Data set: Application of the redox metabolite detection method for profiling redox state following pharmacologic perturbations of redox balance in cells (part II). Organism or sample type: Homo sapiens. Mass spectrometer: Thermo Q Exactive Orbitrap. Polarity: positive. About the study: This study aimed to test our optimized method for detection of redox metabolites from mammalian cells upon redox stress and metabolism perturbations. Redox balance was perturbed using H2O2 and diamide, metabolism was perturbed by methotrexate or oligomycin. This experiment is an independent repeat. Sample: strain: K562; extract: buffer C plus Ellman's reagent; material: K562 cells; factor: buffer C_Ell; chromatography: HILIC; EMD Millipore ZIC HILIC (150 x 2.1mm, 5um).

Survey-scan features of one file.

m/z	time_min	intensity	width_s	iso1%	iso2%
81.394	3.11	8.9e4	39	-	-
415.001	3.11	7.9e4	9	-	-
358.200	3.11	5.3e4	11	-	-
399.026	3.15	4.3e5	17	23	-
179.103	3.15	2.0e5	15	-	-
253.127	3.15	1.6e5	15	-	-
203.139	3.15	1.3e5	22	-	-
471.104	3.15	1.2e5	9	-	-
298.185	3.15	1.2e5	15	-	-
816.641	3.15	1.1e5	22	-	-
136.021	3.15	1.1e5	80	-	-
211.200	3.15	1.0e5	24	-	-
325.143	3.15	9.9e4	24	-	-
264.099	3.15	9.9e4	11	-	-
154.086	3.15	9.5e4	30	-	-
474.378	3.15	9.2e4	28	-	-
181.086	3.15	7.8e4	9	-	-
261.122	3.15	7.8e4	9	-	-
146.980	3.18	7.4e5	19	-	-
377.044	3.18	3.7e5	13	20	-
250.093	3.18	2.2e5	13	-	-
412.153	3.18	2.0e5	15	-	-
103.955	3.18	1.6e5	15	-	-
753.081	3.18	1.6e5	11	-	-
773.622	3.18	1.4e5	24	-	-
393.018	3.18	1.3e5	11	-	-
736.575	3.18	1.2e5	15	-	-
235.912	3.18	9.1e4	9	-	-
644.997	3.18	8.8e4	11	-	-
121.966	3.18	7.7e4	9	-	-
766.571	3.18	5.1e4	15	-	-
400.120	3.22	3.6e5	15	27	-
126.066	3.22	1.9e5	13	-	-
355.086	3.22	1.5e5	13	-	-
128.070	3.22	1.4e5	11	-	-
141.066	3.22	1.3e5	19	-	-
716.556	3.22	1.2e5	24	-	-
836.959	3.22	1.0e5	11	-	-
161.092	3.22	1.0e5	19	-	-
794.602	3.22	9.5e4	15	-	-
785.650	3.22	9.4e4	13	-	-
832.583	3.22	9.2e4	22	-	-
537.165	3.22	9.0e4	28	-	-
483.908	3.22	8.8e4	15	-	-
182.165	3.22	8.4e4	26	-	-
312.105	3.22	8.4e4	11	-	-
128.953	3.22	7.6e4	11	-	-
234.185	3.22	7.5e4	26	-	-
355.033	3.22	7.3e4	9	-	-
113.071	3.26	1.5e5	11	-	-
79.023	3.26	1.2e5	13	-	-
159.117	3.26	1.0e5	30	-	-
693.992	3.26	7.7e4	11	-	-
272.112	3.29	5.6e5	49	-	-
482.905	3.29	5.5e5	26	-	-
244.154	3.29	3.1e5	15	-	-
504.887	3.29	1.8e5	19	-	-
498.879	3.29	1.2e5	24	-	-
484.900	3.29	1.2e5	11	-	-
239.175	3.29	1.2e5	22	-	-
281.294	3.29	9.3e4	30	-	-
148.097	3.29	9.1e4	11	-	-
330.008	3.29	7.7e4	9	-	-
266.138	3.29	7.2e4	13	-	-
269.138	3.33	5.3e5	32	-	-
197.103	3.33	1.5e5	13	-	-
459.415	3.33	9.1e4	21	-	-
183.149	3.33	8.4e4	30	-	-
126.055	3.33	8.2e4	11	-	-
526.431	3.33	7.7e4	11	-	-
179.107	3.33	6.9e4	21	-	-
100.076	3.33	6.4e4	15	-	-
167.106	3.33	5.8e4	11	-	-
183.101	3.33	5.2e4	9	-	-
234.133	3.36	4.4e5	24	-	-
314.195	3.36	2.4e5	30	-	-
804.988	3.36	1.1e5	13	-	-
143.154	3.36	8.7e4	19	-	-
444.331	3.36	8.2e4	21	-	-
160.133	3.36	6.3e4	11	-	-
285.180	3.36	6.2e4	11	-	-
172.133	3.36	5.8e4	17	-	-
414.169	3.40	3.7e5	24	21	-
204.123	3.40	2.2e5	24	-	-
252.053	3.40	2.1e5	13	-	-
147.076	3.40	1.6e5	19	-	-
127.039	3.40	1.6e5	15	-	-
351.100	3.40	1.2e5	26	-	-
353.172	3.40	1.1e5	9	-	-
289.248	3.40	7.4e4	11	-	-
415.211	3.40	7.1e4	11	-	-
163.075	3.40	7.1e4	11	-	-
472.915	3.44	3.5e5	21	-	-
273.184	3.44	1.9e5	9	-	-
172.097	3.44	1.4e5	21	-	-
177.113	3.44	1.2e5	45	-	-
932.828	3.44	7.7e4	9	-	-
218.138	3.44	7.6e4	17	-	-
709.195	3.47	4.5e5	39	47	-
391.072	3.47	2.3e5	21	-	-
154.061	3.47	2.2e5	17	-	-
217.121	3.47	1.7e5	9	-	-
286.103	3.47	1.6e5	15	-	-
461.253	3.47	1.6e5	19	-	-
153.066	3.47	1.6e5	13	-	-
123.091	3.47	1.6e5	41	-	-
513.356	3.47	1.3e5	24	-	-
91.054	3.47	1.0e5	15	-	-
669.202	3.47	1.0e5	11	-	-
120.055	3.47	9.6e4	21	-	-
462.146	3.47	9.4e4	30	-	-
398.174	3.47	8.3e4	11	-	-
186.112	3.47	8.0e4	13	-	-
233.091	3.47	7.8e4	11	-	-
364.136	3.47	7.4e4	21	-	-
492.404	3.47	6.8e4	15	-	-
229.154	3.51	4.5e5	43	-	-
245.149	3.51	3.0e5	21	-	-
399.126	3.51	2.3e5	19	-	-
158.117	3.51	1.5e5	30	-	-
344.181	3.51	1.4e5	11	-	-
422.976	3.51	1.2e5	11	-	-
619.162	3.51	9.0e4	26	-	-
465.375	3.51	8.6e4	9	-	-
468.033	3.51	8.1e4	11	-	-
912.843	3.51	7.5e4	9	-	-
211.180	3.51	7.3e4	15	-	-
146.027	3.54	4.6e5	17	-	-
803.041	3.54	3.7e5	17	33	-
139.050	3.54	2.3e5	19	-	-
331.108	3.54	2.2e5	21	-	-
132.102	3.54	1.5e5	21	-	-
916.830	3.54	1.2e5	17	-	-
235.169	3.54	7.7e4	24	-	-
170.074	3.58	1.0e6	13	-	-
127.086	3.58	9.6e5	15	-	-
170.073	3.58	9.3e5	11	-	-
532.014	3.58	7.5e5	26	-	-
170.071	3.58	3.8e5	9	-	-
124.076	3.58	3.8e5	15	-	-
121.039	3.58	2.4e5	17	-	-
142.086	3.58	1.7e5	15	-	-
240.101	3.58	1.6e5	17	-	-
113.034	3.58	1.5e5	13	-	-
241.154	3.58	1.4e5	75	-	-
203.183	3.58	1.3e5	32	-	-
227.175	3.58	1.1e5	32	-	-
472.276	3.58	7.6e4	24	-	-
134.060	3.61	1.1e6	13	-	-
283.103	3.61	6.6e5	19	-	-
113.071	3.61	4.3e5	13	-	-
171.078	3.61	4.0e5	13	-	-
426.204	3.61	3.0e5	23	-	-
409.182	3.61	2.5e5	112	-	-
279.133	3.61	1.7e5	36	-	-
353.093	3.61	1.6e5	21	-	-
421.334	3.61	1.5e5	93	-	-
233.150	3.61	1.5e5	41	-	-
488.357	3.61	1.4e5	9	-	-
138.049	3.61	1.2e5	13	-	-
330.190	3.61	1.1e5	28	-	-
114.037	3.61	1.0e5	28	-	-
450.970	3.61	9.7e4	9	-	-
144.065	3.61	9.0e4	9	-	-
118.122	3.65	7.7e5	15	-	-
894.848	3.65	3.2e5	17	-	-
478.000	3.65	2.5e5	26	-	-
279.158	3.65	1.8e5	131	-	-
167.081	3.65	1.7e5	30	-	-
533.017	3.65	1.6e5	23	-	-
170.021	3.65	1.5e5	11	-	-
690.214	3.65	1.5e5	23	-	-
901.951	3.65	1.2e5	11	-	-
285.133	3.65	1.1e5	15	-	-
394.352	3.65	9.7e4	30	-	-
151.061	3.68	7.9e5	17	-	-
900.857	3.68	7.3e5	21	44	37
662.020	3.68	5.9e5	23	34	-
312.129	3.68	4.0e5	17	-	-
876.919	3.68	3.1e5	19	58	21
910.848	3.68	2.0e5	23	-	-
97.652	3.68	1.9e5	15	-	-
115.123	3.68	1.5e5	19	-	-
91.053	3.68	9.5e4	28	-	-
215.102	3.68	6.5e4	9	-	-
242.113	3.68	6.2e4	9	-	-
502.040	3.72	5.2e5	30	-	-
599.056	3.72	3.7e5	26	-	-
473.973	3.72	3.4e5	23	-	-
411.943	3.72	3.2e5	30	-	-
412.935	3.72	2.9e5	26	-	-
446.226	3.72	2.0e5	15	-	-
199.071	3.72	1.7e5	13	-	-
313.142	3.72	1.5e5	38	-	-
191.164	3.72	1.5e5	13	-	-
97.651	3.72	1.4e5	19	-	-
473.964	3.72	1.3e5	11	-	-
180.087	3.72	9.4e4	8	-	-
241.093	3.72	9.4e4	9	-	-
111.055	3.72	7.9e4	11	-	-
170.096	3.76	4.1e5	11	-	-
199.027	3.76	3.7e5	19	-	-
428.950	3.76	3.3e5	34	-	-
143.081	3.76	2.7e5	11	-	-
114.066	3.76	2.1e5	103	-	-
83.060	3.76	2.1e5	28	-	-
534.010	3.76	1.2e5	19	-	-
125.071	3.76	1.2e5	25	-	-
147.091	3.76	1.0e5	13	-	-
159.117	3.76	8.5e4	19	-	-
97.102	3.76	8.2e4	13	-	-
97.100	3.76	7.7e4	13	-	-
468.903	3.79	5.1e5	26	-	-
467.909	3.79	5.1e5	26	-	-
449.980	3.79	3.0e5	21	-	-
868.886	3.79	2.7e5	11	-	-
445.926	3.79	2.6e5	19	-	-
523.955	3.79	1.9e5	19	-	-
201.024	3.79	1.5e5	15	-	-
503.042	3.79	1.5e5	17	-	-
357.087	3.79	1.2e5	11	-	-
274.139	3.79	1.2e5	17	-	-
620.434	3.79	1.1e5	15	-	-
277.143	3.79	1.1e5	8	-	-
111.091	3.79	1.0e5	21	-	-
84.620	3.79	8.9e4	23	-	-
141.138	3.79	7.7e4	15	-	-
136.062	3.79	7.4e4	11	-	-
335.097	3.83	1.0e6	11	-	-
689.212	3.83	3.4e5	81	-	-
111.493	3.83	2.5e5	32	-	-
131.034	3.83	2.4e5	11	-	-
162.076	3.83	1.1e5	13	-	-
560.469	3.83	8.9e4	13	-	-
474.377	3.83	7.1e4	8	-	-
449.968	3.86	8.2e5	34	-	-
313.175	3.86	1.6e5	101	-	-
285.133	3.86	1.3e5	19	-	-
241.154	3.86	1.1e5	8	-	-
197.128	3.90	6.7e5	13	-	-
335.089	3.90	5.7e5	34	-	-
214.090	3.90	3.5e5	92	-	-
104.070	3.90	3.5e5	86	-	-
177.127	3.90	2.0e5	137	-	-
339.344	3.90	1.3e5	15	-	-
189.123	3.90	1.2e5	11	-	-
194.117	3.90	1.0e5	21	-	-
344.227	3.90	8.9e4	15	-	-
76.356	3.90	8.3e4	43	-	-
330.008	3.90	7.6e4	8	-	-
688.216	3.93	1.0e6	87	-	-
157.170	3.93	2.9e5	68	-	-
841.947	3.93	2.8e5	17	39	-
438.377	3.93	1.1e5	11	-	-
219.174	3.93	1.1e5	8	-	-
179.106	3.93	1.0e5	17	-	-
227.175	3.93	8.2e4	8	-	-
190.107	3.97	4.2e5	92	-	-
420.318	3.97	1.7e5	62	-	-
335.072	3.97	1.4e5	8	-	-
268.103	3.97	1.2e5	17	-	-
83.775	3.97	1.2e5	30	-	-
532.439	3.97	9.5e4	15	-	-
335.084	4.00	6.8e5	36	-	-
257.113	4.00	3.6e5	13	-	-
436.932	4.00	2.7e5	19	-	-
818.928	4.00	1.9e5	21	-	-
440.267	4.00	1.7e5	51	-	-
576.409	4.00	1.6e5	114	-	-
338.113	4.00	1.5e5	23	-	-
155.081	4.00	1.2e5	11	-	-
235.169	4.00	1.1e5	11	-	-
180.087	4.00	1.0e5	15	-	-
90.658	4.00	5.0e4	13	-	-
413.968	4.04	6.2e5	8	-	-
338.104	4.04	6.0e5	38	-	-
227.102	4.04	2.9e5	32	-	-
90.546	4.04	1.4e5	25	-	-
335.270	4.04	1.1e5	11	-	-
76.356	4.04	9.7e4	28	-	-
251.077	4.07	8.6e5	17	16	-
137.046	4.07	7.2e5	17	-	-
172.060	4.07	3.8e5	19	-	-
421.959	4.07	2.0e5	21	-	-
491.981	4.11	3.7e5	49	-	-
112.050	4.11	3.3e5	19	-	-
215.139	4.11	1.5e5	15	-	-
412.860	4.11	1.4e5	8	-	-
199.169	4.11	1.2e5	8	-	-
258.108	4.14	3.0e5	11	-	-
158.117	4.14	2.1e5	17	-	-
197.081	4.14	7.5e4	8	-	-
414.223	4.21	4.9e5	8	-	-
435.938	4.21	2.8e5	34	-	-
146.165	4.21	1.6e5	13	-	-
156.065	4.21	1.2e5	8	-	-
103.625	4.21	9.7e4	11	-	-
414.050	4.25	1.1e6	23	-	-
336.022	4.25	1.0e6	49	-	-
414.058	4.25	6.9e5	19	-	-
174.076	4.25	2.0e5	15	-	-
143.081	4.25	2.0e5	8	-	-
91.054	4.25	1.2e5	8	-	-
180.065	4.29	2.9e5	25	-	-
90.108	4.29	1.3e5	19	-	-
215.102	4.32	2.9e5	17	-	-
137.059	4.32	2.1e5	8	-	-
186.076	4.36	2.6e5	13	-	-
380.963	4.43	5.9e5	42	-	-
281.098	4.43	2.1e5	15	-	-
239.148	4.43	1.6e5	15	-	-
379.971	4.46	1.1e6	38	-	-
413.959	4.46	9.3e5	11	-	-
90.055	4.46	3.9e5	15	-	-
103.751	4.46	1.8e5	21	-	-
195.123	4.53	2.8e5	11	-	-
115.063	4.57	3.8e5	15	-	-
166.072	4.57	2.8e5	15	-	-
733.555	4.57	2.2e5	11	-	-
221.115	4.60	4.4e5	21	-	-
356.279	4.60	2.1e5	8	-	-
396.979	4.64	1.1e6	42	-	-
413.782	4.64	9.8e5	11	-	-
414.050	4.67	9.4e5	8	-	-
103.500	4.67	8.9e5	42	-	-
90.055	4.67	5.7e5	11	-	-
89.995	4.67	4.0e5	36	-	-
350.986	4.67	3.8e5	30	-	-
98.023	4.67	3.4e5	19	-	-
89.997	4.71	5.5e5	38	-	-
328.138	4.71	3.7e5	36	-	-
229.154	4.74	9.5e5	21	-	-
227.084	4.74	9.2e5	13	-	-
180.077	4.74	7.1e5	11	-	-
215.139	4.74	6.6e5	21	-	-
138.066	4.74	6.0e5	8	-	-
394.015	4.74	4.9e5	11	-	-
91.053	4.74	3.1e5	15	-	-
76.356	4.74	2.3e5	13	-	-
217.064	4.74	2.2e5	11	-	-
120.084	4.78	1.1e6	8	-	-
426.204	4.78	9.9e5	8	-	-
91.054	4.78	8.8e5	13	-	-
114.037	4.78	6.2e5	13	-	-
319.019	4.78	5.0e5	30	-	-
174.058	4.78	4.3e5	11	-	-
168.011	4.78	4.2e5	8	-	-
410.173	4.78	3.9e5	6	-	-
364.988	4.78	3.8e5	23	-	-
77.038	4.78	3.1e5	11	-	-
242.099	4.78	2.7e5	11	-	-
307.110	4.78	2.5e5	8	-	-
88.278	4.78	2.5e5	11	-	-
120.045	4.78	2.4e5	11	-	-
175.110	4.82	8.8e5	13	-	-
118.065	4.82	8.5e5	13	-	-
289.054	4.82	8.3e5	11	-	-
107.049	4.82	7.4e5	11	-	-
121.078	4.82	5.8e5	11	-	-
128.101	4.82	5.0e5	13	-	-
375.098	4.82	3.8e5	11	-	-
111.081	4.82	3.0e5	11	-	-
190.086	4.82	3.0e5	13	-	-
572.084	4.82	2.6e5	13	-	-
171.103	4.82	2.2e5	13	-	-
594.030	4.82	2.0e5	8	-	-
79.054	4.82	1.8e5	8	-	-
481.174	4.82	1.8e5	8	-	-
121.065	4.82	1.8e5	11	-	-
308.117	4.82	1.6e5	6	-	-
532.384	4.82	1.6e5	51	-	-
166.079	4.85	1.1e6	8	-	-
167.083	4.85	8.0e5	13	-	-
703.573	4.85	3.5e5	47	-	-
734.567	4.85	2.8e5	47	-	-
789.618	4.85	2.4e5	40	-	-
120.073	4.85	2.4e5	11	-	-
818.929	4.85	2.0e5	36	-	-
251.000	4.85	1.9e5	224	-	-
446.980	4.85	1.7e5	19	-	-
718.572	4.85	1.5e5	36	-	-
787.602	4.89	4.5e5	45	-	-
88.076	4.89	4.0e5	49	-	-
733.556	4.89	3.0e5	47	-	-
182.048	4.89	2.5e5	43	-	-
166.030	4.89	2.2e5	8	-	-
128.070	4.89	1.9e5	17	-	-
176.091	4.89	1.4e5	26	-	-
384.031	4.89	1.1e5	8	-	-
90.658	4.89	9.1e4	15	-	-
84.507	4.89	7.8e4	17	-	-
276.143	4.92	9.3e5	21	16	-
126.022	4.92	4.1e5	11	-	-
746.604	4.92	3.2e5	47	-	-
255.097	4.92	2.4e5	13	-	-
418.931	4.92	1.6e5	21	-	-
157.133	4.92	1.4e5	56	-	-
475.952	4.92	1.4e5	19	-	-
195.101	4.92	1.1e5	53	-	-
477.151	4.92	1.1e5	9	-	-
